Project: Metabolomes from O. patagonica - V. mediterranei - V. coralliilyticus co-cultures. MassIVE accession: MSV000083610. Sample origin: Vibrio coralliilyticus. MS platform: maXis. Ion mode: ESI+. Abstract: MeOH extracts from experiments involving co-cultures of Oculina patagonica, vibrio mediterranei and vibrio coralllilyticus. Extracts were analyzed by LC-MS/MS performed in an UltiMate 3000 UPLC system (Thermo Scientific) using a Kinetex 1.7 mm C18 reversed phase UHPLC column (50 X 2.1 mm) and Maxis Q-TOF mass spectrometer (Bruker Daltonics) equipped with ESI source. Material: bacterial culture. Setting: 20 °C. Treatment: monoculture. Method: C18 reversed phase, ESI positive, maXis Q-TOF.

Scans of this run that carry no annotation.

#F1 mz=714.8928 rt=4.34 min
vs (>70%)	229.153
s (30-70%)	383.202	383.240
m (10-30%)	155.079	157.081	183.153	245.136	327.218	328.188	337.145	342.179	351.679	384.241	401.146	405.185	441.248	474.264	515.296	584.338	604.264	604.304	612.750

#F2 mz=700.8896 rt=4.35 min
vs (>70%)	229.152
s (30-70%)	383.223
m (10-30%)	127.105	183.153	211.144	230.155	245.119	286.167	309.141	310.211	337.229	384.224	455.281	474.756	493.239	528.250	585.327	611.324	611.372	612.356	644.021	644.326

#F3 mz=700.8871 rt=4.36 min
vs (>70%)	229.150
s (30-70%)	383.224
m (10-30%)	107.051	127.086	155.083	173.125	183.117	211.147	228.173	230.128	245.152	286.164	311.212	344.182	384.219	408.157	484.276	560.212	611.309	612.347	627.309	643.998

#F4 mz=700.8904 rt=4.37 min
vs (>70%)	229.144	383.228	643.996
s (30-70%)	229.168	286.188	384.251	611.316
m (10-30%)	165.105	211.139	244.128	274.148	286.173	325.169	333.146	337.212	399.219	512.287	540.935	575.295	584.637	591.827	611.357

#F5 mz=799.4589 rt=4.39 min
vs (>70%)	344.183
s (30-70%)	360.202
m (10-30%)	101.075	102.050	136.073	211.149	213.161	229.115	263.141	310.215	361.195	383.237	409.283	410.265	455.273	555.338	572.339	573.307	583.325	596.854	624.357	671.398

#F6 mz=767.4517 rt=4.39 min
vs (>70%)	245.115
s (30-70%)	711.428
m (10-30%)	199.090	211.144	227.056	244.133	246.127	247.129	292.139	342.696	344.176	345.183	356.155	401.224	455.184	457.259	475.287	484.316	583.310	611.382	710.429	756.284

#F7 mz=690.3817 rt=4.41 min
vs (>70%)	245.109	583.315
s (30-70%)	555.331
m (10-30%)	101.075	157.092	165.063	173.121	211.133	217.116	244.131	246.114	296.188	403.717	409.252	417.724	427.261	455.284	540.028	547.932	569.905	584.369	638.330

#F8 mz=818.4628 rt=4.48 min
vs (>70%)	344.186
s (30-70%)	227.101	710.417
m (10-30%)	181.137	199.112	229.116	247.121	261.123	345.196	360.187	373.211	410.280	472.302	473.286	493.201	512.280	583.328	611.353	644.011	682.428	711.425	785.073

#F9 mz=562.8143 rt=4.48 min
vs (>70%)	561.247
m (10-30%)	143.063	188.084	193.094	205.145	227.100	229.153	333.146	360.183	441.213	484.479	511.732	528.768	547.266
w (<10%)	139.054	328.183	412.959	512.185	517.724	525.252	538.247	548.798

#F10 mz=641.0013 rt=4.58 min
vs (>70%)	602.018
s (30-70%)	99.976	171.147	213.083	229.159	283.113	371.702	397.120	537.213	572.224
m (10-30%)	244.869	263.100	366.189	377.035	394.000	427.252	481.179	534.210	536.971	558.997	610.633	637.984

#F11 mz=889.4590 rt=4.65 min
vs (>70%)	383.230
m (10-30%)	135.072	229.163	234.114	267.100	270.153	309.185	338.208	344.203	360.243	376.747	382.175	442.708	485.288	499.165	555.642	584.253	628.374	656.128	676.720	754.364	772.002

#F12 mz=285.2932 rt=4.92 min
vs (>70%)	240.234
m (10-30%)	105.079	109.097	241.241
w (<10%)	135.069	167.990	170.854	176.092	176.868	183.172	184.166	187.091	189.029	204.887	206.918	221.052	239.097	239.117	240.738	241.216	242.161	242.221

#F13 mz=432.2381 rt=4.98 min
vs (>70%)	105.070
s (30-70%)	111.046
m (10-30%)	95.053	119.048	121.058	127.008	244.125	247.180	266.014	267.108	268.122	285.075	296.257	314.836	314.876	333.061	339.115	346.191
w (<10%)	280.078	338.075	378.155	389.222

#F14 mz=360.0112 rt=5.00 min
vs (>70%)	300.290
m (10-30%)	132.093	163.055	186.012	257.078	257.139	283.090	288.971	300.374	307.992
w (<10%)	145.870	225.184	233.046	238.245	243.049	256.271	275.799	299.131	300.102	301.084	303.932	322.811

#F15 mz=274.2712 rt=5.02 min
vs (>70%)	254.251
s (30-70%)	100.074	255.250
m (10-30%)	101.085	159.129	212.244	230.150	256.272	257.097	257.273	272.260
w (<10%)	231.088

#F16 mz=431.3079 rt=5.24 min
vs (>70%)	254.250
m (10-30%)	110.072	133.063	145.100	156.885	178.888	214.876	254.293	255.241	263.093	268.262	273.067	298.002	298.274	299.083	303.164	372.166	380.157	429.292
w (<10%)	235.152	239.162	244.055

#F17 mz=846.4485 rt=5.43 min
vs (>70%)	437.190
m (10-30%)	119.092	147.065	161.098	191.065	195.871	197.129	295.116	352.993	357.129	360.175	411.415	415.206	437.104	468.966	601.005	603.191	658.990	722.902
w (<10%)	135.078	417.229	643.995

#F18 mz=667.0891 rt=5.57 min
vs (>70%)	622.020
m (10-30%)	539.990	623.025
w (<10%)	163.017	190.981	195.111	208.953	269.847	289.935	328.109	332.941	393.992	413.950	415.943	418.949	475.912	477.984	513.111	540.987	621.882	622.134	624.022

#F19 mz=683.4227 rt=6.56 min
vs (>70%)	683.432
m (10-30%)	125.037	354.961	355.076
w (<10%)	195.083	281.083	288.009	291.092	354.283	373.216	442.726	451.192	461.158	463.227	486.020	500.962	644.038	644.095	645.523	647.215	668.018	681.270

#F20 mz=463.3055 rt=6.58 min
vs (>70%)	463.301
m (10-30%)	186.089	350.341	433.208
w (<10%)	113.046	150.944	155.065	176.914	183.102	252.887	276.109	307.007	328.100	332.846	337.165	377.173	380.215	390.275	397.179	409.102	416.187

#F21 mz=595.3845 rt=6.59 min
vs (>70%)	595.382
w (<10%)	209.110	267.016	268.177	270.859	302.821	415.212	421.818	427.196	430.233	432.124	449.047	471.067	535.195	538.947

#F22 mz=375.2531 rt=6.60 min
vs (>70%)	375.250
m (10-30%)	178.891	192.192
w (<10%)	114.917	120.071	120.083	125.073	245.224	248.106	249.098	315.190	371.846

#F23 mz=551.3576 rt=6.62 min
vs (>70%)	551.356
m (10-30%)	495.293
w (<10%)	166.089	191.098	210.984	230.112	274.945	309.973	330.068	373.109	383.941	407.048	426.184	435.220	439.016	455.273	467.015	493.111	493.295	528.192

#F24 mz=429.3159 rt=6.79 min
vs (>70%)	429.318
m (10-30%)	174.148	251.152	259.990
w (<10%)	193.083	208.174	278.185	325.832	426.343

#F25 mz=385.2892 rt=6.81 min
vs (>70%)	385.291
m (10-30%)	158.037	159.122	244.880	355.225	357.956
w (<10%)	143.011	266.890	278.039	286.866	297.274

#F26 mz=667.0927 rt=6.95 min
vs (>70%)	622.019
m (10-30%)	368.664	623.047
w (<10%)	175.074	212.992	265.935	268.930	282.894	290.106	331.244	356.315	358.898	403.279	413.970	414.987	454.115	478.024	486.055	558.009	623.991	631.129	663.438

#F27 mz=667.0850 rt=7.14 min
vs (>70%)	622.050
s (30-70%)	540.020	622.001
m (10-30%)	161.943	225.006	245.159	258.817	264.940	393.965	449.989	464.814	479.077	509.003	519.255	525.206	533.032	581.015	623.033
w (<10%)	281.840	558.026	593.369	606.410

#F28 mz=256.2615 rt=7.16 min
vs (>70%)	256.260
m (10-30%)	102.090
w (<10%)	131.000	152.891	154.144	185.108	196.109	202.120	203.102

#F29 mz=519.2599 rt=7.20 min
vs (>70%)	251.050	307.112	428.200
s (30-70%)	147.003	233.979	242.817	363.182	377.002	414.177	475.971
m (10-30%)	517.252

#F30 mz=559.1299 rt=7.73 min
vs (>70%)	559.135
m (10-30%)	217.084	226.042	301.198
w (<10%)	138.888	162.918	217.101	225.038	236.973	256.823	259.809	281.047	315.003	325.211	336.982	337.088	340.271	355.063	357.060	365.971	377.138	403.191

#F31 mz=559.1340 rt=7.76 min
vs (>70%)	559.132
m (10-30%)	223.028	223.052	257.933	263.148	267.002	288.012	290.046	301.218	333.211	355.089	490.961	519.335
w (<10%)	149.046	225.064	254.817	254.979	282.036	357.052	495.990	540.005	557.394

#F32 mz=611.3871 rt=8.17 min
vs (>70%)	611.385
m (10-30%)	233.110	276.840	308.989	422.778	582.360	589.348	609.876
w (<10%)	302.811	382.767	459.722	528.882	541.056	543.184

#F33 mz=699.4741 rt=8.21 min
vs (>70%)	699.471
m (10-30%)	117.084	277.852	342.763
w (<10%)	138.903	176.068	235.239	246.130	302.218	315.193	337.105	342.728	368.825	389.265	390.107	427.316	473.305	483.907	488.729	502.869	621.415	662.798

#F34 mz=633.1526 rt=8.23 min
vs (>70%)	633.149
m (10-30%)	184.886	285.004	287.008	342.762	357.066	494.415	631.390
w (<10%)	225.041	253.833	267.000	273.099	299.064	302.080	330.191	342.022	355.074	356.085	465.015	493.280	547.262	616.424

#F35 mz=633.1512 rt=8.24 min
vs (>70%)	633.149
m (10-30%)	357.069
w (<10%)	147.063	149.071	208.035	209.018	223.062	225.032	225.056	227.159	268.001	286.020	299.073	300.060	301.070	307.937	319.133	329.237	339.177	343.018	356.080	492.982

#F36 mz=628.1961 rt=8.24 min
vs (>70%)	223.065	355.069
s (30-70%)	299.060	356.074
m (10-30%)	207.030	225.038	266.998	281.049	284.817	284.979	285.016	287.011	300.062	359.024	371.102	429.085	625.034
w (<10%)	147.060	224.063	282.049	286.014	341.010

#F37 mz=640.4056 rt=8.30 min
vs (>70%)	640.408
m (10-30%)	124.082	171.010	204.072	219.904	303.844	353.278	391.297	400.877	407.308	425.053	425.718	427.725	535.646	571.294	617.900
w (<10%)	164.026	283.101	397.079	617.410	637.189	638.136

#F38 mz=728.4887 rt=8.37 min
vs (>70%)	728.493
s (30-70%)	284.812	473.699
m (10-30%)	190.906	226.156	242.846	289.099	324.178	328.178	334.783	342.750	392.708	411.092	462.924	489.667	498.356	528.272	559.994	589.259	589.504	616.126	724.516

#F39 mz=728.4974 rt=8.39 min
vs (>70%)	728.495
m (10-30%)	117.091	119.002	182.829	225.930	229.990	258.882	284.824	286.813	350.995	476.809
w (<10%)	332.757	347.788	360.763	392.932	394.933	414.122	446.724	466.861	502.178	512.186	560.970

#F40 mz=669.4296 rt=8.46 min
vs (>70%)	622.029
s (30-70%)	669.434
m (10-30%)	203.120	245.852	359.080	412.902	460.034	511.145	550.510	621.402	665.422
w (<10%)	219.899	241.194	244.832	286.808	360.320	401.730	481.979	501.328	586.755	623.028	626.412

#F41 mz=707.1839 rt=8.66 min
vs (>70%)	707.182
w (<10%)	132.100	173.089	204.046	217.079	223.066	225.059	266.993	284.830	289.971	301.057	322.899	356.003	357.071	359.040	361.030	393.092	432.764	503.201	546.941	576.414	579.135

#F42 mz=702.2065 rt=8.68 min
vs (>70%)	355.068
s (30-70%)	167.055	223.063	266.996	285.012	299.055	356.075	359.029	429.085
m (10-30%)	149.046	225.047	268.003	286.009	297.080	301.053	341.025	343.018	360.026	361.004	361.040	429.121	699.450

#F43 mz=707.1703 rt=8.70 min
vs (>70%)	707.168
m (10-30%)	286.808
w (<10%)	151.038	190.898	207.032	241.095	258.966	286.959	299.023	299.067	329.240	355.056	357.090	358.064	369.798	371.161	372.090	372.956	439.149	453.223	515.673	705.438

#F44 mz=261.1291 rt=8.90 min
vs (>70%)	167.077	184.095
s (30-70%)	125.057	152.067	185.050
m (10-30%)	205.119

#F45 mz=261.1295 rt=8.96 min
vs (>70%)	261.131
m (10-30%)	174.082	231.103

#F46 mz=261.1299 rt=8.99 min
vs (>70%)	261.130
m (10-30%)	145.077	183.152	184.095	197.008
w (<10%)	165.120	214.163

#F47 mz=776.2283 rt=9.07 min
vs (>70%)	355.072
s (30-70%)	299.068	356.062
m (10-30%)	223.054	239.102	281.049	283.045	285.010	286.014	297.084	300.074	341.020	357.077	359.013	359.047	361.032	371.101	372.097	372.131	429.081	430.104	431.073

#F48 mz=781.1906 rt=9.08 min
vs (>70%)	781.190
m (10-30%)	301.053	355.071	356.064	357.047
w (<10%)	152.036	224.061	225.041	258.989	284.800	299.043	300.083	304.001	341.003	343.001	351.187	360.043	361.035	371.159	372.149	373.072	431.080

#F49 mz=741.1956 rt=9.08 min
vs (>70%)	299.062
s (30-70%)	147.064	149.043	167.054	281.054	300.065	341.016	355.065	359.032	415.035
m (10-30%)	147.045	221.078	225.040	239.097	282.048	283.045	285.004	286.002	326.961	344.981	360.030	361.024

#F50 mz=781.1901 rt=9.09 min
vs (>70%)	781.179
s (30-70%)	357.069
m (10-30%)	107.061	149.045	205.114	207.036	223.061	237.012	248.168	281.056	345.007	356.063	372.111	431.083	562.834	571.883
w (<10%)	175.077	266.998	284.988	431.946	756.004	779.446

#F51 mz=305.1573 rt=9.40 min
vs (>70%)	305.156
m (10-30%)	109.105

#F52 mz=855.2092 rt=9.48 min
vs (>70%)	855.217
m (10-30%)	225.062	299.064	301.057	355.071	356.053	357.065
w (<10%)	101.061	147.070	223.052	281.052	285.004	287.993	300.072	343.008	356.097	359.028	361.022	372.103	373.142	429.092	430.081

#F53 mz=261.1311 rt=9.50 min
vs (>70%)	261.132
m (10-30%)	122.097	149.078	203.053
w (<10%)	169.875	171.131	197.028

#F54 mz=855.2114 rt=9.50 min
vs (>70%)	855.219
m (10-30%)	223.067	281.052	355.088	357.073
w (<10%)	165.932	168.056	190.897	195.001	217.110	223.096	224.068	239.098	267.989	297.093	299.067	299.096	300.101	345.985	356.077	360.041	416.057

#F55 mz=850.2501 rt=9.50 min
vs (>70%)	355.072
s (30-70%)	223.067	299.066	356.069	359.035
m (10-30%)	147.065	167.055	225.056	281.052	285.007	286.004	342.019	357.058	360.038	371.101	372.103	415.036	429.093	430.089	503.115	684.432
w (<10%)	374.094

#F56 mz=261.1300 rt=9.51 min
vs (>70%)	261.128
m (10-30%)	164.105
w (<10%)	129.047	151.090	177.120	202.106	204.881	215.898	218.118	223.110	226.899	243.077

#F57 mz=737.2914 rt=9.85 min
vs (>70%)	569.378	570.379
s (30-70%)	457.252
m (10-30%)	111.039	158.998	188.950	217.077	270.970	329.239	395.077	401.974	407.035	483.007	483.563	495.858	531.894	553.095	569.305	571.371	735.329	735.444	735.496

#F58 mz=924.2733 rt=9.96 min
vs (>70%)	355.066
s (30-70%)	281.050	356.069	359.029	371.102	429.080
m (10-30%)	223.063	225.051	267.003	285.001	287.004	299.055	300.063	341.019	357.070	360.024	372.103	430.087	431.089	445.122	446.115	447.117

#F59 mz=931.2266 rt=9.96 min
vs (>70%)	929.225	931.219
m (10-30%)	168.057	225.053	283.048	286.012	297.078	357.070	359.021	642.936
w (<10%)	223.056	268.008	282.056	299.054	356.066	362.036	374.105	416.028	432.087	460.083	646.968	706.269

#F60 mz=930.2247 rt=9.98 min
vs (>70%)	930.219
s (30-70%)	223.067	297.086	299.068	355.064	356.061	357.070	371.100
m (10-30%)	168.064	285.007	303.080	341.020	357.039	358.062	372.100	429.072	429.101	430.067	430.091	431.083	432.084	447.126

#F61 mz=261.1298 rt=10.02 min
vs (>70%)	261.131
m (10-30%)	147.056	159.019	179.097	179.967	202.817	203.128	210.868	213.135	233.895	235.898	259.110
w (<10%)	116.970	196.171	202.872	213.869	216.880	217.879	219.997	230.873	256.029

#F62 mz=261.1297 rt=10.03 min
vs (>70%)	261.128
m (10-30%)	202.863	230.862
w (<10%)	115.966	130.048	133.972	145.972	166.044	186.061	187.874	204.998	210.876	218.141	228.889

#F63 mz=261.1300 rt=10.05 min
vs (>70%)	261.130
m (10-30%)	213.887	220.171
w (<10%)	115.961	118.973	121.956	138.916	150.973	157.855	174.988	176.121	185.875	202.869	204.866	205.102	210.880	222.854	234.184	237.907
